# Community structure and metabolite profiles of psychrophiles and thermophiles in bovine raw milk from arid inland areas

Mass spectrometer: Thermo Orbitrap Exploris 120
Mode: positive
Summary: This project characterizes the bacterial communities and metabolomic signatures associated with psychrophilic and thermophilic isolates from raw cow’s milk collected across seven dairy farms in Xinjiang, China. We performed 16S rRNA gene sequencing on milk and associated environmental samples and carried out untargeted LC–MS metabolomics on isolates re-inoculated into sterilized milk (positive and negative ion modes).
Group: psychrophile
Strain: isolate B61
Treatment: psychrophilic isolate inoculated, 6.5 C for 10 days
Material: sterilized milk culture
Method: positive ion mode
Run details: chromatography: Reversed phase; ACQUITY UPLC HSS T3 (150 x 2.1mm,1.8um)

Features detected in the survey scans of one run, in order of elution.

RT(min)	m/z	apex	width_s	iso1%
6.63	680.4427	6.8e4	3	-
6.63	137.1075	7.7e4	8	-
6.64	370.3322	1.4e5	7	-
6.64	452.4834	1.1e5	4	-
6.64	718.4482	9.8e4	26	-
6.64	665.4961	8.7e4	3	-
6.64	393.3168	8.4e4	3	-
6.64	421.2330	3.5e5	6	22
6.64	392.3142	1.6e5	6	-
6.64	847.2181	1.5e5	5	-
6.64	484.3851	1.5e5	4	-
6.64	474.3121	9.5e4	2	-
6.64	552.4331	6.8e4	4	-
6.65	429.3192	9.3e4	3	-
6.65	522.5978	8.4e4	4	-
6.65	843.6119	8.3e4	3	-
6.65	163.1119	1.6e5	3	-
6.65	541.1213	8.5e4	5	-
6.65	230.2482	7.7e4	6	-
6.66	396.4205	3.4e5	3	34
6.66	313.2359	2.3e5	3	-
6.66	401.2883	1.7e5	3	-
6.66	764.5211	1.7e5	14	-
6.66	357.2619	1.5e5	3	-
6.66	850.6241	1.5e5	2	-
6.66	391.1888	1.2e5	2	-
6.66	440.3591	1.2e5	4	-
6.66	353.2304	1.1e5	2	-
6.66	369.2066	1.1e5	2	-
6.66	852.0129	1.0e5	5	-
6.66	445.3140	8.5e4	3	-
6.66	379.3209	6.9e4	3	-
6.66	258.2431	4.5e5	7	-
6.66	348.2901	3.1e5	2	26
6.66	372.3112	1.3e5	5	-
6.66	395.3325	1.2e5	2	-
6.66	713.2355	1.1e5	7	-
6.66	812.6143	1.1e5	3	-
6.66	738.6246	1.0e5	9	-
6.66	427.3578	9.4e4	3	-
6.66	714.2332	8.8e4	6	-
6.66	396.3328	8.6e4	3	-
6.66	282.9109	8.4e4	7	-
6.66	354.9327	8.2e4	3	-
6.67	372.3476	3.2e5	3	-
6.67	394.3296	2.4e5	2	-
6.67	638.2164	1.7e5	11	59
6.67	992.4713	1.5e5	2	-
6.67	338.3774	1.3e5	4	-
6.67	320.2568	9.8e4	3	-
6.67	912.6363	8.1e4	2	-
6.67	549.4879	8.1e4	2	-
6.67	541.1439	7.7e4	4	-
6.67	673.5192	7.1e4	3	-
6.67	964.4397	4.5e5	2	60
6.67	330.3009	3.1e5	4	-
6.67	781.5602	1.7e5	3	-
6.67	938.7821	1.7e5	9	-
6.67	324.2516	1.2e5	5	-
6.67	670.1769	1.0e5	9	-
6.67	565.5679	7.2e4	4	-
6.68	425.1969	1.7e5	4	-
6.68	399.3471	1.5e5	4	-
6.68	850.2217	1.4e5	5	-
6.68	721.5105	1.2e5	7	-
6.68	438.3794	1.1e5	3	-
6.68	911.5579	1.2e5	6	-
6.68	529.4621	8.8e4	2	-
6.69	342.3737	1.6e5	13	-
6.69	939.7856	1.2e5	10	-
6.69	339.2325	1.1e5	2	-
6.69	539.1444	3.5e5	10	-
6.69	410.4363	3.5e5	3	-
6.69	851.8144	1.7e5	4	-
6.69	195.1018	1.3e5	3	-
6.69	577.3360	1.2e5	4	-
6.69	113.0168	1.0e5	3	-
6.69	381.2068	9.9e4	2	-
6.69	687.4985	8.4e4	2	-
6.70	409.2017	1.4e5	4	-
6.70	414.3817	1.3e5	20	-
6.70	178.9909	7.7e4	2	-
6.70	409.3471	3.2e5	20	-
6.70	540.1430	2.6e5	10	-
6.70	255.2323	1.8e5	4	-
6.70	398.4363	1.4e5	5	-
6.70	429.0894	1.0e5	5	-
6.70	237.2216	9.9e4	1	-
6.70	457.3505	9.4e4	5	-
6.71	551.2990	3.1e5	4	34
6.71	914.7801	1.5e5	9	-
6.71	950.5736	1.1e5	7	-
6.71	720.5461	1.0e5	2	-
6.71	411.4398	9.2e4	2	-
6.71	763.2199	7.6e4	3	-
6.71	519.1395	2.4e5	31	-
6.71	863.0217	1.9e5	4	-
6.71	421.2498	1.6e5	3	-
6.71	431.3882	1.3e5	5	-
6.71	424.3643	9.5e4	5	-
